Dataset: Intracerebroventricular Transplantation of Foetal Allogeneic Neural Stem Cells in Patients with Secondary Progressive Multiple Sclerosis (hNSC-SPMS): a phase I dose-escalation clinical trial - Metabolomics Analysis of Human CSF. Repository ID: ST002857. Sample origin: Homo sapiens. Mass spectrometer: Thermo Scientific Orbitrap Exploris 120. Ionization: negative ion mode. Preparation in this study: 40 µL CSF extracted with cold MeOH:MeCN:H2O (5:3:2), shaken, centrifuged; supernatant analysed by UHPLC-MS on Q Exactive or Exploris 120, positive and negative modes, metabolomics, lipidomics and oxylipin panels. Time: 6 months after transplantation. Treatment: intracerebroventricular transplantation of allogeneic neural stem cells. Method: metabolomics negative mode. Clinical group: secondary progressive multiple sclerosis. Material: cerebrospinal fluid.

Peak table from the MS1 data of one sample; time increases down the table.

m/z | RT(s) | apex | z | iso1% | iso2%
227.1013 | 47 | 2.3e5 | - | - | -
654.9213 | 47 | 2.3e5 | - | - | -
844.8776 | 47 | 2.2e5 | - | - | -
729.9469 | 47 | 2.1e5 | - | - | -
743.9721 | 47 | 2.0e5 | - | - | -
873.8978 | 47 | 2.0e5 | - | - | -
713.9134 | 47 | 1.9e5 | - | - | -
850.8762 | 47 | 1.9e5 | - | - | -
749.9448 | 47 | 1.8e5 | - | - | -
675.8977 | 47 | 1.7e5 | - | - | -
475.9497 | 47 | 1.6e5 | - | - | -
794.9656 | 47 | 1.5e5 | - | - | -
796.8671 | 47 | 1.3e5 | - | - | -
241.0564 | 47 | 1.2e5 | - | - | -
704.9191 | 47 | 9.9e5 | - | - | -
403.0001 | 47 | 9.5e5 | - | - | -
545.9728 | 47 | 9.4e5 | - | - | -
721.9589 | 47 | 6.9e5 | - | - | -
826.9146 | 47 | 5.6e5 | - | - | -
712.9347 | 47 | 5.2e5 | - | - | -
700.9540 | 47 | 4.9e5 | - | - | -
810.8834 | 47 | 4.1e5 | - | - | -
741.9560 | 47 | 4.0e5 | - | - | -
628.4775 | 47 | 3.6e5 | - | - | -
892.8868 | 47 | 3.3e5 | - | - | -
603.9278 | 47 | 3.3e5 | - | - | -
791.8951 | 47 | 3.2e5 | - | - | -
884.8992 | 47 | 2.7e5 | - | - | -
621.4696 | 47 | 2.6e5 | - | - | -
642.9124 | 47 | 2.6e5 | - | - | -
835.9394 | 47 | 2.4e5 | - | - | -
618.9220 | 47 | 2.3e5 | - | - | -
894.9020 | 47 | 2.2e5 | - | - | -
619.9300 | 47 | 2.2e5 | - | - | -
768.8725 | 47 | 1.8e5 | - | - | -
566.9481 | 47 | 1.7e5 | - | - | -
645.4311 | 47 | 1.5e5 | - | - | -
750.8937 | 47 | 1.5e5 | - | - | -
974.8899 | 47 | 1.4e5 | - | - | -
794.9098 | 47 | 1.4e5 | - | - | -
234.9812 | 47 | 1.3e5 | - | - | -
696.9326 | 48 | 3.7e5 | - | - | -
625.9407 | 48 | 2.7e5 | - | - | -
451.9834 | 48 | 2.6e5 | - | - | -
693.9181 | 48 | 2.3e5 | - | - | -
741.9268 | 48 | 2.2e5 | - | - | -
676.9058 | 48 | 1.9e5 | - | - | -
722.9384 | 48 | 1.8e5 | - | - | -
147.9589 | 48 | 1.3e5 | - | - | -
966.9022 | 48 | 1.3e5 | - | - | -
569.9340 | 48 | 3.8e5 | - | - | -
647.9435 | 48 | 3.2e5 | - | - | -
656.9105 | 48 | 2.8e5 | - | - | -
652.9157 | 48 | 1.8e5 | - | - | -
255.1075 | 48 | 1.3e5 | - | - | -
196.9833 | 48 | 1.2e5 | - | - | -
728.8802 | 48 | 3.5e5 | - | - | -
504.9518 | 48 | 2.0e5 | - | - | -
581.9145 | 48 | 1.9e5 | - | - | -
600.9129 | 48 | 1.7e5 | - | - | -
156.9909 | 48 | 5.9e5 | - | - | -
344.9582 | 48 | 4.7e5 | - | - | -
466.9538 | 48 | 3.5e5 | - | - | -
528.9323 | 48 | 2.8e5 | - | - | -
678.8820 | 48 | 1.7e5 | - | - | -
330.9427 | 48 | 1.7e5 | - | - | -
630.9029 | 48 | 1.7e5 | - | - | -
452.9381 | 48 | 1.6e5 | - | - | -
682.9159 | 48 | 1.5e5 | - | - | -
507.9269 | 48 | 1.5e5 | - | - | -
638.8900 | 48 | 1.3e5 | - | - | -
586.9550 | 48 | 1.2e5 | - | - | -
548.8998 | 48 | 1.0e5 | - | - | -
434.9486 | 49 | 1.1e6 | - | - | -
474.9411 | 49 | 7.6e5 | - | - | -
262.9552 | 49 | 5.8e5 | - | - | -
540.9128 | 49 | 5.5e5 | - | - | -
502.9360 | 49 | 4.4e5 | - | - | -
384.9507 | 49 | 3.0e5 | - | - | -
542.9285 | 49 | 2.9e5 | - | - | -
604.8665 | 49 | 2.4e5 | - | - | -
580.9054 | 49 | 2.4e5 | - | - | -
94.9806 | 49 | 2.4e5 | - | - | -
450.9226 | 49 | 2.2e5 | - | - | -
217.0298 | 49 | 2.1e5 | - | - | -
572.9181 | 49 | 2.1e5 | - | - | -
686.8696 | 49 | 2.0e5 | - | - | -
369.9801 | 49 | 1.9e5 | - | - | -
518.9098 | 49 | 1.8e5 | - | - | -
714.8650 | 49 | 1.5e5 | - | - | -
752.8411 | 49 | 1.4e5 | - | - | -
370.9350 | 49 | 1.3e5 | - | - | -
340.9454 | 49 | 1.3e5 | - | - | -
662.8511 | 49 | 1.2e5 | - | - | -
114.9803 | 49 | 1.0e5 | - | - | -
792.8341 | 49 | 9.6e4 | - | - | -
315.9721 | 49 | 7.0e4 | - | - | -
352.9454 | 49 | 1.2e6 | 1 | 7 | -
354.9611 | 49 | 6.3e5 | - | - | -
215.0328 | 49 | 4.6e5 | - | - | -
